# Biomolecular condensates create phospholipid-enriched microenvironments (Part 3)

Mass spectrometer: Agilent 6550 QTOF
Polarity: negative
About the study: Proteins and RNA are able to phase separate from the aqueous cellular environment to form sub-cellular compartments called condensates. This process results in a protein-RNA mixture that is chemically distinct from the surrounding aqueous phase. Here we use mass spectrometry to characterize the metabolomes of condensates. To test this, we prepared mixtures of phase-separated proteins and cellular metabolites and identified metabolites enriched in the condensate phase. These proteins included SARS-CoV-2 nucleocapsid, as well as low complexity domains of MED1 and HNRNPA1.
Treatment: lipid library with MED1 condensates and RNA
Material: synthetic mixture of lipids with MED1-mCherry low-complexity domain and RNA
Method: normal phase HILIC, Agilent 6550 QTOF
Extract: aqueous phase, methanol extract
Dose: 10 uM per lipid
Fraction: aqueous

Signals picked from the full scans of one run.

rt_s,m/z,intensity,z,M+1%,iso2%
169,188.982,1.9e5,-,-,-
169,220.988,1.3e5,-,-,-
169,136.892,1.3e5,-,-,-
169,238.980,7.1e4,-,-,-
169,270.986,6.8e4,-,-,-
169,252.996,6.5e4,-,-,-
169,153.869,5.5e4,-,-,-
169,302.993,4.5e4,-,-,-
169,665.354,4.5e4,-,-,-
169,202.998,4.3e4,-,-,-
169,135.895,4.1e4,-,-,-
170,248.081,2.9e5,2,31,-
170,789.258,2.4e5,-,-,-
170,138.020,7.5e4,-,-,-
170,241.073,5.2e4,-,-,-
171,89.025,9.7e4,-,-,-
172,130.956,6.6e4,-,-,-
173,282.039,4.1e4,-,-,-
174,326.031,2.9e5,-,-,-
174,234.005,1.6e5,-,-,-
175,248.974,1.3e6,-,-,-
175,403.080,1.6e5,1,39,-
175,424.063,6.3e4,-,-,-
175,190.016,5.8e4,-,-,-
176,402.083,9.2e5,-,-,-
176,109.992,1.1e5,-,-,-
177,327.032,5.6e4,-,-,-
178,137.036,1.0e5,-,-,-
182,639.086,8.5e4,-,-,-
182,346.996,6.9e4,-,-,-
185,391.009,4.2e5,-,-,-
187,105.019,7.4e4,-,-,-
188,162.983,4.7e4,-,-,-
190,392.011,9.8e4,1,34,-
191,144.996,7.8e4,-,-,-
195,112.986,3.0e5,-,-,-
195,68.996,6.2e4,-,-,-
196,292.156,1.9e5,-,-,-
216,94.991,3.4e5,-,-,-
226,125.001,1.2e6,-,-,-
237,152.987,4.5e5,-,-,-
244,112.938,2.2e5,-,-,-
245,405.026,4.9e4,-,-,-
257,289.280,5.5e4,-,-,-
266,61.988,4.5e4,-,-,-
269,293.089,6.4e5,-,-,-
275,247.094,9.2e4,-,-,-
276,116.929,1.1e5,-,-,-
276,294.091,6.4e4,-,-,-
279,291.086,2.3e7,1,17,-
279,194.050,4.4e5,1,9,-
279,292.156,2.3e5,-,-,-
279,486.139,1.2e5,-,-,-
279,273.073,7.5e4,-,-,-
289,123.044,1.5e5,-,-,-
291,145.540,1.1e5,-,-,-
295,145.039,9.1e5,-,-,-
318,128.035,4.2e4,-,-,-
328,341.109,4.2e5,1,14,-
329,377.085,5.3e4,-,-,-
330,401.130,8.9e4,-,-,-
332,152.987,4.9e5,-,-,-
333,445.075,4.3e4,-,-,-
345,112.937,1.1e5,-,-,-
355,289.271,4.5e4,-,-,-
360,289.278,4.4e4,-,-,-
364,138.984,5.7e4,-,-,-
364,138.971,5.4e4,-,-,-
372,292.156,1.9e5,-,-,-
373,289.282,4.6e4,-,-,-
374,289.274,4.6e4,-,-,-
378,128.035,4.3e4,-,-,-
382,292.156,1.9e5,-,-,-
406,605.156,3.1e5,-,-,-
409,606.158,7.5e4,-,-,-
420,292.155,2.0e5,-,-,-
420,289.285,4.8e4,-,-,-
428,335.048,1.1e6,1,11,2
428,315.042,3.3e5,1,11,-
429,161.021,2.6e5,-,-,-
433,289.273,4.5e4,-,-,-
442,147.030,5.9e4,-,-,-
450,171.067,3.3e5,1,10,-
450,127.076,4.3e4,-,-,-
456,919.228,6.6e4,-,-,-
461,187.063,5.7e4,-,-,-
462,351.050,2.0e5,-,-,-
462,369.060,1.6e5,-,-,-
464,333.039,5.5e4,-,-,-
470,187.097,5.1e4,-,-,-
472,192.088,3.0e5,-,-,-
472,193.087,4.9e4,-,-,-
472,627.137,4.1e4,-,-,-
477,117.020,1.3e5,-,-,-
482,313.065,2.0e5,-,-,-
483,160.026,7.4e5,-,-,-
483,174.041,5.8e5,1,8,-
483,161.024,6.4e4,-,-,-
484,116.035,4.6e4,-,-,-
485,171.067,4.9e5,1,10,-
485,127.076,6.5e4,-,-,-
492,133.015,3.3e6,1,4,1
492,144.994,4.7e4,-,-,-
492,284.268,4.4e4,-,-,-
493,115.004,1.4e5,-,-,-
493,236.989,1.2e5,1,13,11
497,241.109,5.2e4,-,-,-
499,88.988,3.0e5,-,-,-
499,272.089,2.5e5,-,-,-
499,147.030,8.4e4,-,-,-
499,288.950,4.9e4,-,-,-
500,319.115,3.1e5,1,13,-
500,176.057,1.1e5,-,-,-
500,170.082,6.9e4,-,-,-
500,370.868,4.7e4,-,-,-
502,190.036,1.1e6,1,6,-
503,172.026,4.2e4,-,-,-
505,411.030,4.3e4,-,-,-
507,389.051,2.9e6,1,11,6
507,117.020,1.0e5,-,-,-
507,467.027,6.0e4,1,24,22
507,288.003,5.7e4,-,-,-
507,449.017,4.8e4,1,25,21
508,370.055,4.7e4,1,20,-
510,792.575,5.3e4,1,51,13
511,194.927,2.6e5,-,-,-
512,96.961,3.6e6,-,-,-
512,174.938,2.6e6,-,-,-
512,176.935,2.0e5,1,4,3
512,216.910,4.3e4,-,-,-
513,417.072,4.1e4,1,28,-
514,175.938,1.5e5,-,-,-
514,227.202,6.7e4,-,-,-
514,269.248,4.7e4,1,21,-
515,178.072,1.0e5,-,-,-
515,329.029,9.5e4,-,-,-
516,255.233,2.2e5,-,-,-
516,98.957,1.4e5,-,-,-
516,270.925,8.0e4,1,12,22
516,231.062,5.0e4,1,12,-
517,283.264,2.2e5,-,-,-
517,233.155,2.0e5,-,-,-
518,1033.988,3.6e5,-,-,-
522,360.036,2.7e6,1,10,6
522,438.013,7.5e4,1,23,17
522,420.003,6.0e4,1,23,16
524,361.994,1.4e5,1,24,-
526,262.069,9.2e6,1,9,2
526,340.045,9.7e4,1,19,-
526,322.035,8.4e4,-,-,-
526,187.072,6.6e4,-,-,-
527,218.079,3.5e5,1,9,-
529,680.450,2.0e5,1,36,9
529,718.396,5.0e4,1,40,-
531,364.098,1.2e6,1,19,6
531,223.055,7.8e5,1,13,5
531,320.109,4.5e5,1,19,5
531,206.028,1.6e5,-,-,-
531,129.013,4.5e4,-,-,-
531,497.136,4.5e4,1,27,-
532,538.062,2.1e5,1,29,19
533,132.031,5.4e5,1,6,-
534,203.068,1.5e5,-,-,-
539,356.993,1.3e5,-,-,-
539,131.035,5.4e4,-,-,-
540,352.997,3.0e5,1,16,59
540,229.047,5.5e4,-,-,-
542,145.046,5.8e4,-,-,-
545,252.915,2.5e5,-,-,-
547,347.004,1.4e6,1,16,39
547,172.999,2.0e5,2,13,-
547,173.997,8.6e4,2,15,-
547,350.998,8.5e4,-,-,-
547,368.989,6.3e4,-,-,-
547,695.013,6.1e4,1,35,86
548,335.048,4.3e5,1,12,3
548,194.906,1.2e5,-,-,-
548,351.049,4.4e4,-,-,-
550,315.042,4.1e5,1,13,-
550,343.995,1.5e5,-,-,-
550,340.001,1.5e5,1,29,-
550,373.010,4.8e4,-,-,-
551,542.950,5.0e4,1,25,52
552,252.015,5.6e4,-,-,-
552,293.891,5.5e4,-,-,-
553,319.115,7.2e5,1,13,3
553,292.892,2.8e5,-,-,-
553,172.958,1.9e5,-,-,-
553,243.088,1.7e5,1,13,-
553,294.890,4.4e4,1,17,-
553,336.898,4.3e4,1,22,18
553,312.900,4.1e4,-,-,-
554,232.925,5.7e5,-,-,-
554,309.171,5.1e5,1,20,6
554,310.902,2.2e5,-,-,-
554,293.176,1.9e5,1,19,-
554,292.946,1.3e5,1,17,15
554,170.082,1.3e5,-,-,-
554,246.940,1.2e5,-,-,-
554,174.041,1.2e5,-,-,-
